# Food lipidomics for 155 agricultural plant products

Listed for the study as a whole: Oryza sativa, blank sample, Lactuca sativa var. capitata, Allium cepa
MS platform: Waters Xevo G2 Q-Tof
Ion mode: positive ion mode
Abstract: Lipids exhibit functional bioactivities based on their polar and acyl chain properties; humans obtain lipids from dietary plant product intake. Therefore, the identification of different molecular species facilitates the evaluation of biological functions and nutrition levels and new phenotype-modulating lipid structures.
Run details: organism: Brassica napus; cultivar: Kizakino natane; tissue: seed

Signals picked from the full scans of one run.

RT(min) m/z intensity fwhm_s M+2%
11.04 901.772 3.8e2 3 -
11.04 305.260 3.3e2 10 -
11.04 782.749 3.3e2 3 -
11.05 1053.944 6.6e2 2 -
11.05 836.758 1.2e3 2 -
11.05 989.901 6.9e2 3 -
11.05 207.150 6.5e2 2 -
11.05 338.339 5.4e2 5 -
11.05 401.219 3.8e2 4 -
11.05 163.134 3.5e2 27 -
11.05 261.153 5.9e2 1 -
11.05 877.819 5.0e2 2 -
11.05 904.833 4.8e2 2 -
11.05 899.785 4.7e2 6 -
11.05 810.765 4.1e2 4 -
11.05 464.364 3.7e2 2 -
11.05 808.738 3.7e2 2 -
11.06 195.120 9.4e2 5 -
11.06 167.038 8.6e2 2 -
11.06 808.727 4.6e2 2 -
11.06 280.165 3.5e2 3 -
11.06 477.362 8.5e2 16 -
11.06 1026.969 5.9e2 3 -
11.06 450.360 5.4e2 4 -
11.06 903.840 5.1e2 4 -
11.06 418.243 4.9e2 8 -
11.06 449.351 4.8e2 1 -
11.06 433.337 4.7e2 9 -
11.06 504.323 4.4e2 3 -
11.07 151.097 1.2e3 20 -
11.07 903.810 7.0e2 12 -
11.07 433.318 7.0e2 4 -
11.07 267.143 6.5e2 2 -
11.07 164.959 6.0e2 2 -
11.07 111.091 4.9e2 2 -
11.07 416.374 4.4e2 3 -
11.07 823.765 3.7e2 4 -
11.08 371.316 1.1e3 14 -
11.08 1041.944 7.3e2 4 -
11.08 1029.946 6.7e2 2 -
11.08 824.756 5.8e2 2 -
11.08 1005.886 5.6e2 5 -
11.08 901.794 5.6e2 5 -
11.08 825.772 5.0e2 3 -
11.08 130.159 4.3e2 7 -
11.08 949.883 3.7e2 3 -
11.08 449.337 1.1e3 7 -
11.08 309.227 9.0e2 12 -
11.08 876.800 8.2e2 5 -
11.08 834.741 6.2e2 2 -
11.08 898.779 5.6e2 12 -
11.08 413.258 5.4e2 3 -
11.08 428.378 4.9e2 5 -
11.08 849.771 4.5e2 5 -
11.09 1128.044 5.5e2 2 -
11.09 794.725 5.5e2 4 -
11.09 226.183 5.3e2 6 -
11.09 279.159 1.5e3 13 -
11.09 937.891 6.4e2 10 -
11.09 166.959 5.1e2 7 -
11.09 820.732 3.6e2 14 -
11.10 902.814 1.4e3 18 -
11.10 903.799 8.8e2 5 -
11.10 252.189 4.6e2 6 -
11.10 327.009 4.4e2 4 -
11.10 111.094 3.6e2 5 -
11.11 420.313 1.6e3 5 -
11.11 1005.940 1.0e3 9 -
11.11 937.864 7.1e2 5 -
11.11 139.049 4.8e2 5 -
11.11 1129.101 4.1e2 6 -
11.13 171.153 1.1e3 7 -
11.13 1042.960 9.8e2 6 -
11.13 119.091 6.1e2 3 -
11.13 401.227 3.8e2 5 -
11.14 967.855 1.5e3 7 -
11.14 195.123 1.1e3 6 -
11.14 1017.964 6.4e2 5 -
11.14 1019.886 6.2e2 4 -
11.14 237.178 5.1e2 8 -
11.14 130.050 4.9e2 4 -
11.14 413.272 3.4e2 8 -
11.15 1055.936 7.3e2 7 -
11.15 969.834 6.0e2 7 -
11.15 338.334 4.3e2 8 -
11.15 144.985 3.8e2 5 -
11.17 983.835 7.7e2 9 -
11.17 114.090 6.6e2 14 -
11.17 237.166 6.5e2 8 -
11.17 900.811 5.4e2 11 -
11.17 978.899 5.0e2 7 -
11.19 1056.961 5.9e2 9 -
11.19 418.233 5.1e2 7 -
11.19 421.328 4.8e2 16 -
11.19 1033.952 3.9e2 9 -
11.21 199.173 6.2e2 10 -
11.21 1020.893 5.1e2 7 -
11.21 824.760 4.1e2 13 -
11.21 1059.942 3.9e2 6 -
11.22 228.198 1.2e3 8 -
